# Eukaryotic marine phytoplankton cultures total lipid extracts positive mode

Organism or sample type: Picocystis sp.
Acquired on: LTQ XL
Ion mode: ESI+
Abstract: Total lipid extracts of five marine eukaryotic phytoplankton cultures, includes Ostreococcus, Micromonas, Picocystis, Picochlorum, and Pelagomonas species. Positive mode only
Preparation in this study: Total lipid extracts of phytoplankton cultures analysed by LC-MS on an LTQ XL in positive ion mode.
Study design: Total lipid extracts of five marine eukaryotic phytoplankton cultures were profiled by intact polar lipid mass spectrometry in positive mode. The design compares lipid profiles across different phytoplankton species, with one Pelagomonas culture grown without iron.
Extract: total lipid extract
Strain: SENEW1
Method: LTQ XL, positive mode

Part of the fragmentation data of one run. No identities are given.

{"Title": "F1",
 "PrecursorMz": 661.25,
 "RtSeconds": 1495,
 "mz": [291.2466,335.2250,617.2285,573.3015,535.2904,247.1972,235.0227,353.1611,529.2516,317.2200,265.1533,221.0244,299.2124,309.0502],
 "int": [100,47,32,28,25,21,18,16,15,14,13,12,12,11]}

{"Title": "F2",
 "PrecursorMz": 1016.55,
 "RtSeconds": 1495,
 "mz": [970.4971,971.4875,972.5076,952.5707,953.5711,692.3061,954.5591,736.1816,691.3066,693.2797],
 "int": [100,65,22,9,7,6,3,3,2,2]}

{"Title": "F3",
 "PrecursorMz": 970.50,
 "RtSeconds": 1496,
 "mz": [952.4936,692.2821,691.2092,953.5723,674.2862,942.5664,693.3178,920.5143,642.3010,662.2553,943.6609,676.2939,921.6042,675.3271],
 "int": [100,47,30,23,19,13,12,11,9,6,5,5,5,4]}

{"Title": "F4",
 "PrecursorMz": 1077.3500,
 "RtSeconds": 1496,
 "mz": [780.0869,781.1206,704.1970,1058.3708,798.1011,1032.3772,736.2059,797.1606,1059.3666,705.1941,1033.3418,754.2164,1057.5178,799.1403],
 "int": [100,34,33,30,20,19,17,14,14,13,12,11,10,10]}

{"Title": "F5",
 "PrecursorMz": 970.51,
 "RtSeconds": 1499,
 "mz": [952.4834,692.2563,691.2287,674.2687,942.5711,920.4632,662.2203,642.2575,676.2646,673.1697,938.5015,664.2909,658.1368],
 "int": [100,38,29,16,13,9,7,7,5,3,3,2,2]}

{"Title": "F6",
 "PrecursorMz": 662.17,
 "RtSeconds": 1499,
 "mz": [291.1571,292.2649,605.2466,618.2828,574.2007,536.2883,336.1113,265.1194,606.2054,247.2071,549.4143,300.2458,221.0685,344.1119],
 "int": [100,78,54,47,43,39,36,21,20,19,18,16,15,15]}

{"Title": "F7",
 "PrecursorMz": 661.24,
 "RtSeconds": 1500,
 "mz": [291.2450,617.3642,535.1815,573.2700,335.0563,247.1873,309.1805,235.1149,317.2932,255.1205,343.1948,279.1298,299.1711,264.9579],
 "int": [100,41,40,32,31,23,20,17,14,13,12,12,11,11]}

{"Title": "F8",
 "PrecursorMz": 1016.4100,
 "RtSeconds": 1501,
 "mz": [970.5046,971.5034,972.5325,952.5434,953.5847,692.2961,954.5690,691.3596,693.2870],
 "int": [100,61,20,10,7,6,3,3,2]}

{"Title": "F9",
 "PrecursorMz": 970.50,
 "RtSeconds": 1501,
 "mz": [952.5264,692.3017,691.3001,953.5196,674.3022,942.5607,693.2623,920.4945,642.2866,662.1911,676.3024,943.5966,921.5321,675.2952],
 "int": [100,51,35,30,19,13,13,11,9,8,6,6,4,4]}

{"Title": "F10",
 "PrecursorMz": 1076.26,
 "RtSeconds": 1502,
 "mz": [780.1009,704.1379,1032.3693,736.1223,1058.3922,798.0748,1057.6017,754.2085,797.1373,796.1737,1014.4253,685.4600,753.1506,1031.5017],
 "int": [100,44,25,21,20,18,17,10,10,8,5,5,5,4]}

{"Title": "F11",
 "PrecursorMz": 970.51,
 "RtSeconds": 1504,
 "mz": [952.4763,692.2492,691.2975,674.2628,942.4912,920.5632,642.2337,662.2214,676.3067,673.2198,658.2562,664.3984],
 "int": [100,42,30,17,13,10,8,6,5,4,3,3]}

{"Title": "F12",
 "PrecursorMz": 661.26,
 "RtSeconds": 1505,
 "mz": [291.1407,535.1829,335.1676,617.3168,573.2446,247.1941,309.0219,265.0168,235.1088,317.1599,255.1021,343.2001,299.1653,221.1126],
 "int": [100,35,34,32,30,19,17,15,12,12,11,11,11,10]}
